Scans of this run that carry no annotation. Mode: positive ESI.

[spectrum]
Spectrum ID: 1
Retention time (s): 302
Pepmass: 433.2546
#MZ	I
86.0738	0.17
121.0991	0.15
141.1602	0.14
149.0668	0.18
161.1235	0.14
163.0769	0.13
189.1194	0.22
195.1006	0.21
233.0823	0.22
311.1470	0.16
377.1612	0.13
431.2009	0.15
431.2368	0.69
433.2544	1.00

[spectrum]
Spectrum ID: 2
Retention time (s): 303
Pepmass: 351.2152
#MZ	I
93.0654	0.12
99.0754	0.10
111.0835	0.11
153.1310	0.08
173.1326	0.08
219.1404	0.07
311.1603	0.07
311.2091	0.08
315.2226	0.20
332.1326	0.09
334.2022	0.09
335.1996	0.08
349.1966	0.26
351.2114	1.00

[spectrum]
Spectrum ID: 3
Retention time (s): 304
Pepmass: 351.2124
#MZ	I
91.0529	0.05
99.0502	0.06
133.0891	0.07
135.0746	0.05
193.0728	0.05
193.1182	0.06
233.0817	0.05
261.2166	0.07
291.1898	0.08
313.2109	0.06
315.2420	0.06
335.2682	0.05
349.1931	0.17
351.2119	1.00

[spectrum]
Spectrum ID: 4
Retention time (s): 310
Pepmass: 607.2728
#MZ	I
213.0846	0.20
267.1037	0.21
295.1320	0.39
331.1723	0.19
337.1110	0.36
365.1366	0.35
571.2523	0.58
572.2101	0.17
589.2543	1.00
590.2596	0.46
591.2747	0.30
605.3163	0.27
605.3775	0.22
607.2767	0.19

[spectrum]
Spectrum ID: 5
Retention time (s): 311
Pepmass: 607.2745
#MZ	I
213.0890	0.28
234.1100	0.24
237.0861	0.24
267.1467	0.37
291.1195	0.23
337.0924	0.60
363.2486	0.22
365.1199	0.33
503.2380	0.27
571.1733	0.24
571.2112	0.45
589.2570	1.00
590.2614	0.42
605.3240	0.35

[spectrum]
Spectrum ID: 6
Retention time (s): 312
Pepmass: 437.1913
#MZ	I
95.0874	0.05
111.0442	0.03
164.0803	0.04
197.0161	0.04
233.0808	0.04
249.1497	0.04
251.1375	0.04
261.1074	0.04
336.1818	0.04
371.2118	0.04
419.2902	0.03
435.2246	0.11
435.2665	0.23
437.1850	1.00

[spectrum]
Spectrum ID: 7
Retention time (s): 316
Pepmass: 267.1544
#MZ	I
95.0628	0.05
123.0522	0.05
128.1171	0.05
137.1139	0.05
153.0900	0.05
175.1400	0.06
221.1976	0.06
249.1480	0.13
249.1801	0.05
249.2146	0.04
251.1693	0.05
251.1976	0.05
264.1287	0.04
267.1547	1.00

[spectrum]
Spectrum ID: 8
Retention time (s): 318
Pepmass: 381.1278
#MZ	I
119.0865	0.68
183.0969	0.76
187.0947	0.55
223.1535	0.66
261.0976	0.54
275.2015	0.54
279.1821	0.57
296.1616	0.85
345.2459	0.55
357.2263	0.73
361.2264	0.83
362.2660	0.60
364.2577	1.00
379.2159	0.77

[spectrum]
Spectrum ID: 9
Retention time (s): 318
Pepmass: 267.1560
#MZ	I
99.0830	0.07
227.0098	0.07
229.0721	0.05
231.0968	0.08
249.0851	0.06
249.1673	0.07
249.2091	0.06
249.2255	0.06
250.1176	0.07
251.1982	0.08
265.1540	0.07
265.1831	0.06
265.2432	0.06
267.1542	1.00

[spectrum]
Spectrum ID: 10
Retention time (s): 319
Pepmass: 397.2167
#MZ	I
133.0963	0.15
155.0787	0.14
165.0525	0.16
183.1022	0.15
228.0623	0.15
237.1468	0.14
243.0230	0.19
309.1797	0.15
363.2697	0.16
369.1870	0.20
380.2745	0.16
395.1489	0.26
395.2469	0.24
397.2138	1.00

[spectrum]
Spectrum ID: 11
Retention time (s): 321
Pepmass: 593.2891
#MZ	I
165.0480	0.21
211.0806	0.33
222.1009	0.27
247.0609	0.23
265.0727	0.22
277.1776	0.23
311.1330	0.31
365.1321	0.26
575.2335	0.25
575.2753	0.57
576.2027	0.27
576.2798	0.27
591.3635	0.56
593.2917	1.00

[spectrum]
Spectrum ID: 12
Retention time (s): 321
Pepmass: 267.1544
#MZ	I
141.1304	0.05
143.1034	0.06
163.0770	0.05
165.1192	0.05
167.0707	0.05
196.0980	0.06
207.1656	0.09
226.0647	0.06
233.1477	0.06
249.2586	0.04
250.1339	0.05
250.1843	0.06
265.1377	0.05
267.1546	1.00

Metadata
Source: Homo sapiens
Acquired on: maXis
Material: skin swab
Method: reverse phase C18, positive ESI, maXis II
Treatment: decomposition of donor body outdoors
Clinical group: deceased
Extract: 80% methanol
Dataset: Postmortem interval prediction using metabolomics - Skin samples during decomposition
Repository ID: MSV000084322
